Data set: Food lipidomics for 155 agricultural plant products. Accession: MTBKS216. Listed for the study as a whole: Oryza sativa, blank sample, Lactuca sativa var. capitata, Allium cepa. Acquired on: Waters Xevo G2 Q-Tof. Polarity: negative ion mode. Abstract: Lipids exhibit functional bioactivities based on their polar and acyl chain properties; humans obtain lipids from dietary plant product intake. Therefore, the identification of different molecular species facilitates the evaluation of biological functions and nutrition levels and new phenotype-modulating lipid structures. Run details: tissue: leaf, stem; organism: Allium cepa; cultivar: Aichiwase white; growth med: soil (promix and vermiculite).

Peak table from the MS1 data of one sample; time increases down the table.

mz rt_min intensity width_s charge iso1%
176.844 0.21 1.1e3 2 - -
278.845 0.22 1.3e3 2 - -
146.967 0.22 1.1e3 2 - -
280.845 0.23 2.0e3 2 - -
396.850 0.23 9.2e2 1 - -
380.853 0.24 5.3e3 2 1 12
384.850 0.24 1.5e3 2 - -
610.151 0.24 1.5e3 3 - -
162.941 0.24 9.5e2 4 - -
325.093 0.24 2.5e3 3 - -
341.109 0.25 5.0e3 4 - -
179.056 0.25 1.2e3 5 - -
136.974 0.25 5.0e3 7 - -
609.146 0.25 4.2e3 4 - -
120.996 0.25 3.3e3 3 - -
433.208 0.25 1.8e3 6 - -
623.238 0.25 9.8e2 4 - -
355.104 0.26 6.3e3 3 - -
329.102 0.26 2.8e3 4 1 17
312.124 0.27 6.2e3 6 1 21
282.114 0.27 1.6e3 4 1 24
129.021 0.27 9.0e2 4 - -
112.988 0.28 2.8e3 4 1 6
933.458 0.28 1.2e3 4 - -
173.010 0.28 7.6e3 5 - -
142.999 0.28 6.0e3 5 1 8
433.214 0.28 2.2e3 4 - -
175.027 0.28 1.3e3 4 - -
245.014 0.30 1.8e3 4 - -
933.473 0.30 1.6e3 5 - -
193.051 0.30 1.1e3 11 - -
174.017 0.31 2.7e3 6 - -
887.463 0.32 2.4e3 7 1 69
158.995 0.32 1.3e3 2 - -
152.969 0.32 1.3e3 6 - -
247.029 0.32 1.5e3 5 - -
283.004 0.32 9.5e2 2 - -
280.845 0.33 1.0e3 4 - -
769.401 0.34 1.7e3 5 1 35
245.010 0.34 1.5e3 3 - -
933.470 0.34 9.3e2 2 - -
249.009 0.35 2.4e3 8 1 16
158.975 0.36 9.5e2 6 - -
343.121 0.37 9.9e2 6 - -
279.002 0.37 1.1e3 6 - -
313.109 0.37 5.5e3 8 - -
282.998 0.37 1.1e3 3 - -
373.014 0.37 9.8e2 1 - -
178.842 0.38 9.6e2 4 - -
210.949 0.38 1.0e3 4 - -
221.845 0.38 9.2e2 2 - -
285.041 0.39 1.6e3 1 - -
314.112 0.39 1.4e3 6 - -
385.066 0.40 9.4e2 4 - -
206.973 0.40 1.5e3 5 - -
146.939 0.41 1.9e3 2 - -
430.094 0.41 1.2e3 9 - -
102.949 0.42 1.7e3 2 - -
431.086 0.42 1.5e3 8 - -
190.930 0.42 1.3e3 2 - -
161.010 0.43 7.6e3 7 - -
317.004 0.43 2.7e3 3 1 12
429.091 0.45 6.2e3 9 - -
153.017 0.45 9.8e2 5 - -
127.023 0.46 4.6e3 7 1 7
153.020 0.46 1.2e3 7 - -
362.980 0.48 2.1e3 10 - -
195.813 0.49 1.0e3 2 - -
251.079 0.50 1.0e3 5 - -
219.846 0.50 1.4e3 5 - -
360.980 0.55 1.6e3 10 1 12
210.947 0.63 8.9e2 2 - -
176.843 0.64 1.1e3 5 - -
180.840 0.69 1.0e3 7 - -
219.846 0.71 1.5e3 12 - -
221.842 0.75 9.9e2 7 - -
221.840 0.86 1.2e3 3 - -
109.041 0.87 9.4e2 3 - -
753.405 0.90 1.4e3 7 - -
221.845 0.90 8.8e2 3 - -
783.415 0.93 9.3e2 4 - -
180.840 0.96 1.3e3 5 - -
265.147 0.98 1.1e3 3 - -
219.846 1.06 1.4e3 21 - -
221.844 1.07 9.1e2 4 - -
753.407 1.07 3.1e3 6 - -
109.039 1.08 9.0e2 3 - -
754.408 1.10 1.3e3 6 - -
178.842 1.12 2.4e3 17 - -
176.844 1.17 1.5e3 8 - -
180.838 1.18 8.9e2 4 - -
178.842 1.27 1.9e3 9 - -
176.843 1.28 1.4e3 7 - -
219.846 1.32 1.7e3 11 - -
178.840 1.38 1.8e3 4 - -
180.839 1.40 1.2e3 4 - -
481.259 1.47 1.4e3 5 - -
176.843 1.49 1.3e3 16 - -
559.313 1.51 2.1e3 5 - -
325.182 1.51 9.1e2 4 - -
219.845 1.54 1.5e3 12 - -
447.245 1.58 8.7e2 2 - -
180.839 1.60 9.4e2 15 - -
476.281 1.62 1.6e3 5 1 40
666.060 1.63 9.2e2 4 - -
100.934 1.69 1.0e3 5 - -
219.847 1.70 1.1e3 3 - -
339.201 1.76 1.0e3 4 - -
176.842 1.78 1.6e3 5 - -
485.283 1.79 1.5e4 4 1 33
158.977 1.85 9.1e2 5 - -
221.841 1.89 1.3e3 5 - -
180.838 1.89 1.2e3 4 - -
100.933 1.91 1.4e3 8 - -
219.845 1.92 2.0e3 22 - -
178.842 1.95 2.5e3 29 - -
158.978 1.95 8.6e2 2 - -
650.408 1.98 1.3e3 4 1 44
176.843 2.04 1.6e3 3 - -
655.206 2.06 9.1e2 2 1 34
781.432 2.07 9.3e2 2 - -
493.292 2.14 3.1e3 5 1 34
610.372 2.15 1.1e4 5 1 39
550.352 2.16 1.7e3 5 - -
219.839 2.22 1.3e3 3 - -
650.406 2.22 8.9e2 3 - -
180.839 2.27 1.3e3 4 - -
660.420 2.27 1.1e3 2 - -
176.843 2.30 1.4e3 22 - -
770.454 2.33 3.7e3 4 1 48
753.443 2.33 3.7e3 3 1 48
158.976 2.35 9.2e2 7 - -
197.809 2.36 9.4e2 6 - -
277.217 2.38 2.9e3 3 - -
765.442 2.38 1.2e3 4 1 52
180.838 2.38 8.7e2 7 - -
658.406 2.39 2.2e3 5 1 57
219.845 2.40 1.3e3 8 - -
645.416 2.41 3.3e3 3 1 51
178.842 2.45 2.0e3 29 - -
637.419 2.45 9.2e2 1 - -
636.424 2.47 3.2e3 3 - -
748.466 2.48 1.0e3 3 - -
746.461 2.49 7.2e3 4 - -
747.462 2.51 3.8e3 3 - -
645.412 2.54 1.8e3 5 1 45
645.419 2.54 1.6e3 3 - -
219.843 2.55 1.1e3 4 - -
652.422 2.55 1.0e3 6 - -
634.408 2.56 6.1e3 5 1 41
197.807 2.57 9.2e2 7 - -
695.473 2.59 8.7e2 5 - -
694.463 2.60 1.2e3 5 - -
851.513 2.60 1.2e3 3 1 53
784.477 2.62 5.8e3 3 1 50
279.233 2.66 2.0e3 4 1 26
997.567 2.68 1.2e3 4 - -
645.411 2.70 9.4e2 5 1 33
197.807 2.71 8.7e2 3 - -
849.495 2.72 2.3e3 2 - -
219.846 2.72 9.3e2 7 - -
849.516 2.74 1.3e3 4 - -
848.532 2.75 1.0e3 3 - -
760.476 2.78 1.3e4 4 1 41
757.468 2.78 9.7e2 6 1 53
197.805 2.82 1.0e3 6 - -
195.811 2.83 9.7e2 2 - -
221.842 2.86 1.0e3 4 - -
671.462 2.88 8.6e2 7 - -
255.233 2.88 2.8e3 3 1 23
180.839 2.88 1.1e3 18 - -
219.846 2.88 1.4e3 6 - -
695.459 2.88 1.1e3 4 - -
774.493 2.92 1.5e3 3 1 57
833.507 2.93 2.0e3 4 - -
197.808 2.93 9.5e2 9 - -
790.510 2.94 1.1e3 2 - -
949.501 2.94 9.0e2 4 - -
887.492 2.94 1.2e3 2 - -
827.488 2.94 9.0e2 2 - -
789.515 2.95 1.8e3 4 1 42
852.513 2.95 1.5e3 4 - -
851.514 2.95 1.5e3 3 - -
823.483 2.95 8.9e2 4 - -
834.510 2.95 9.4e2 4 - -
835.521 2.96 6.4e3 5 1 56
825.491 2.96 2.9e3 5 1 56
787.500 2.97 1.8e3 3 1 41
158.975 2.99 1.3e3 9 - -
176.843 2.99 1.2e3 4 - -
838.532 3.00 9.6e2 2 - -
671.472 3.02 1.0e3 5 - -
219.845 3.04 1.3e3 9 - -
823.469 3.04 9.9e2 2 - -
109.040 3.05 1.1e3 1 - -
195.811 3.05 1.1e3 1 - -
503.341 3.07 9.9e2 2 - -
788.516 3.12 8.9e2 2 - -
593.406 3.13 4.1e3 3 1 40
835.524 3.13 2.8e3 3 1 45
100.933 3.13 1.7e3 20 - -
109.042 3.13 8.9e2 1 - -
583.380 3.14 1.3e3 4 - -
619.422 3.15 1.5e4 5 1 44
609.391 3.15 3.6e3 3 1 35
176.842 3.17 1.2e3 13 - -
837.484 3.19 1.3e5 5 1 52
937.419 3.19 2.4e3 4 1 37
935.454 3.19 2.2e3 5 - -
853.484 3.23 9.5e2 4 1 36
197.808 3.25 1.7e3 7 - -
607.422 3.25 3.6e3 3 - -
763.456 3.25 2.6e3 5 - -
953.552 3.25 1.7e3 4 1 65
608.425 3.28 1.2e3 4 - -
813.484 3.28 4.4e3 4 1 51
619.423 3.29 3.0e3 3 1 28
737.502 3.29 1.5e3 1 1 36
176.844 3.29 1.2e3 10 - -
736.493 3.31 3.9e3 4 1 45
765.473 3.31 4.3e3 3 1 40
1013.554 3.31 8.9e2 5 - -
633.439 3.32 1.0e3 3 - -
283.265 3.33 1.5e3 3 - -
671.464 3.33 9.9e2 8 - -
195.809 3.33 9.0e2 4 - -
816.528 3.34 9.4e2 5 - -
739.458 3.34 2.4e3 5 1 49
197.809 3.34 1.3e3 3 - -
824.548 3.34 1.1e3 4 1 48
801.486 3.35 1.2e3 6 1 44
968.568 3.36 1.3e3 3 - -
839.499 3.38 6.3e4 5 1 48
967.554 3.38 1.3e3 5 - -
621.438 3.39 2.6e4 5 1 44
855.502 3.39 2.7e3 5 1 50
611.408 3.41 3.4e3 5 1 39
180.841 3.41 1.3e3 8 - -
813.484 3.42 6.8e3 6 1 48
176.845 3.44 1.1e3 12 - -
827.497 3.44 1.0e3 4 - -
955.570 3.44 9.0e2 5 1 72
739.511 3.46 6.6e3 3 - -
865.516 3.46 3.7e3 4 - -
867.507 3.46 1.3e3 6 - -
705.449 3.47 2.1e3 4 - -
767.489 3.47 2.0e3 5 - -
914.472 3.47 8.9e2 6 - -
815.500 3.49 1.7e5 6 1 49
1095.558 3.49 2.8e3 5 - -
972.559 3.49 1.0e3 8 - -
981.579 3.52 2.3e5 7 1 60
1485.957 3.52 2.7e4 6 1 34
935.574 3.52 2.1e4 7 1 56
831.502 3.52 1.4e4 6 - -
741.471 3.56 1.2e5 8 1 47
843.515 3.56 5.5e3 11 - -
1584.993 3.56 2.7e3 6 - -
840.440 3.56 2.2e3 6 - -
791.496 3.59 2.1e3 13 1 32
743.486 3.63 1.0e5 9 1 46
1487.976 3.63 1.6e4 7 1 73
822.527 3.63 1.1e4 7 1 44
844.412 3.63 2.5e3 9 - -
734.479 3.63 2.2e3 5 - -
776.553 3.65 5.8e3 4 - -
1476.047 3.65 2.3e3 4 - -
830.508 3.65 1.5e3 9 - -
1514.002 3.65 8.9e2 9 - -
817.513 3.67 4.2e4 6 1 49
707.464 3.67 1.3e4 6 1 38
769.502 3.67 4.5e3 10 1 39
731.479 3.67 1.0e3 6 - -
983.595 3.70 2.5e4 6 - -
681.452 3.70 8.8e3 10 1 38
819.526 3.75 9.7e5 6 1 48
773.522 3.75 1.7e4 6 1 55
1594.052 3.75 1.5e4 6 1 108
712.538 3.75 1.1e4 6 - -
759.545 3.75 1.0e4 6 1 31
836.521 3.75 7.3e3 8 - -
277.216 3.75 4.6e3 8 - -
809.501 3.75 4.4e3 11 1 37
1550.065 3.75 4.2e3 7 - -
933.501 3.75 3.2e3 6 - -
859.540 3.75 2.9e3 11 - -
714.543 3.75 1.4e3 10 - -
158.974 3.75 1.3e3 17 - -
1598.077 3.75 1.2e3 12 - -
793.516 3.79 2.7e4 6 1 51
824.545 3.79 1.7e4 10 1 39
1520.029 3.79 1.5e4 8 - -
843.532 3.79 4.3e3 12 1 57
1523.042 3.79 2.8e3 8 1 25
1599.070 3.79 2.2e3 8 1 100
745.504 3.83 4.9e4 8 1 44
683.467 3.83 9.0e3 10 1 36
1492.010 3.83 5.3e3 12 - -
1455.992 3.83 1.7e3 8 1 76
1496.027 3.83 9.2e2 8 - -
959.597 3.86 1.2e5 8 1 57
719.488 3.86 2.7e4 8 1 42
709.484 3.86 1.7e4 8 1 49
1465.994 3.86 4.2e3 12 - -
974.613 3.86 2.3e3 8 1 35
963.613 3.86 1.4e3 10 - -
977.588 3.86 1.2e3 8 - -
981.486 3.86 1.0e3 10 - -
985.612 3.89 2.1e4 6 1 67
800.547 3.92 3.5e4 8 1 51
721.504 3.92 2.1e4 8 - -
723.507 3.92 5.4e3 6 - -
771.520 3.92 8.7e2 14 - -
821.544 3.96 8.6e4 6 - -
712.494 3.96 2.4e4 8 1 43
383.354 3.96 1.6e4 6 - -
823.551 3.96 1.5e4 6 - -
1498.043 3.96 2.6e3 12 1 80
1489.044 3.96 1.7e3 10 - -
1494.058 3.96 1.1e3 8 - -
826.562 3.99 6.7e4 8 1 49
1462.027 3.99 3.4e3 10 - -
811.513 3.99 1.9e3 10 1 45
788.548 3.99 1.1e3 14 - -
1522.060 3.99 8.7e2 15 - -
738.508 4.02 4.9e4 8 1 47
685.484 4.02 2.7e4 8 1 39
700.492 4.02 2.3e3 12 1 29
1435.002 4.02 1.3e3 6 - -
961.611 4.06 2.1e4 7 1 57
916.606 4.06 1.5e3 8 - -
711.498 4.09 3.3e3 7 - -
842.541 4.09 2.6e3 7 - -
773.531 4.09 2.2e3 7 1 63
852.581 4.09 1.3e3 6 - -
872.593 4.11 1.1e3 4 - -
797.544 4.13 2.3e4 7 1 54
1560.125 4.13 3.0e3 10 1 99
802.562 4.15 8.8e4 8 1 50
1467.059 4.15 2.9e3 5 1 109
814.538 4.15 1.6e3 7 - -
714.510 4.18 1.1e5 9 1 46
1430.027 4.18 4.5e3 6 1 106
1472.069 4.18 4.0e3 7 1 101
742.536 4.18 2.2e3 15 - -
823.559 4.21 3.0e4 7 1 51
987.626 4.21 1.0e4 9 1 53
1493.069 4.21 6.8e3 6 1 101
840.554 4.21 1.8e3 11 1 59
1496.071 4.21 1.3e3 7 1 34
828.576 4.25 2.2e4 10 1 51
687.494 4.25 2.3e3 12 1 24
1499.102 4.25 1.4e3 10 - -
740.525 4.28 7.9e3 8 - -
687.502 4.28 1.7e3 10 1 33
749.533 4.30 7.6e3 5 1 49
963.625 4.30 2.1e3 5 - -
967.509 4.30 1.4e3 5 1 94
839.551 4.30 1.1e3 4 - -
917.534 4.30 9.6e2 8 - -
746.573 4.32 4.3e3 4 - -
178.842 4.32 3.0e3 14 - -
176.842 4.32 2.2e3 10 - -
728.522 4.32 2.1e3 9 - -
766.542 4.35 6.4e3 7 1 40
792.543 4.35 1.3e3 9 - -
818.560 4.35 1.1e3 9 - -
816.566 4.38 4.2e3 6 - -
789.533 4.38 3.0e3 4 1 53
854.591 4.38 2.8e3 8 1 69
713.511 4.38 2.1e3 8 - -
799.559 4.39 1.9e4 6 1 49
411.386 4.39 7.8e3 6 1 29
989.643 4.41 2.1e3 6 - -
951.512 4.45 3.7e5 6 1 74
965.528 4.45 9.3e3 6 1 85
941.482 4.45 3.5e3 6 1 48
1095.390 4.45 8.6e2 6 - -
968.509 4.48 5.0e3 10 1 67
716.525 4.48 2.2e3 9 1 43
748.583 4.48 1.1e3 7 - -
1096.382 4.48 1.1e3 7 - -
1005.477 4.48 1.1e3 8 - -
1002.537 4.48 9.9e2 6 - -
1065.487 4.50 5.8e3 8 1 105
990.537 4.50 2.7e3 9 1 79
989.543 4.50 1.8e3 8 - -
1003.471 4.50 1.2e3 6 - -
514.465 4.53 8.6e2 3 - -
825.572 4.55 8.3e3 6 1 61
804.576 4.55 5.9e3 13 1 56
585.490 4.55 4.7e3 5 - -
631.495 4.55 1.6e3 5 1 45
817.556 4.55 1.1e3 7 - -
815.542 4.56 1.5e3 7 1 80
742.539 4.60 1.1e4 6 1 47
178.840 4.61 1.5e3 5 - -
830.590 4.62 1.2e4 12 1 54
601.481 4.62 5.5e3 5 1 39
732.590 4.62 1.5e3 7 1 47
